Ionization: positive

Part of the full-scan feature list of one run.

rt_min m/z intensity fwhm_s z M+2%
15.87 485.313 6.0e1 11 - -
15.87 596.564 5.1e1 5 - -
15.87 140.996 4.9e1 18 - -
15.87 756.498 3.6e1 9 - -
15.87 623.589 3.5e1 8 - -
15.87 565.524 3.4e1 2 - -
15.87 482.436 2.4e1 4 - -
15.88 554.528 7.7e1 25 - -
15.88 646.575 5.0e1 6 - -
15.88 512.479 4.1e1 6 - -
15.88 617.364 3.7e1 4 - -
15.88 505.215 2.2e1 5 - -
15.88 619.400 1.5e1 7 - -
15.89 380.187 8.3e1 4 - -
15.89 568.541 7.2e1 25 - -
15.89 536.481 6.2e1 17 - -
15.89 143.964 5.9e1 7 - -
15.89 526.497 4.3e1 8 - -
15.89 546.460 3.9e1 4 - -
15.89 537.476 3.5e1 5 - -
15.89 542.528 2.8e1 8 - -
15.89 583.562 2.7e1 6 - -
15.90 620.570 7.4e1 7 - -
15.90 597.574 2.5e1 6 - -
15.90 684.582 2.1e1 6 - -
15.90 677.610 2.1e1 11 - -
15.91 636.595 6.0e1 17 - -
15.91 565.513 5.1e1 4 - -
15.91 737.430 5.1e1 4 - -
15.91 560.487 4.4e1 6 - -
15.91 664.623 4.3e1 4 - -
15.91 382.178 3.9e1 4 - -
15.91 586.494 3.8e1 4 - -
15.91 551.499 3.4e1 7 - -
15.91 496.462 3.2e1 9 - -
15.91 531.359 1.9e1 5 - -
15.91 516.420 1.8e1 5 - -
15.91 562.492 6.4e1 18 - -
15.91 618.556 6.1e1 8 - -
15.91 223.980 4.1e1 10 - -
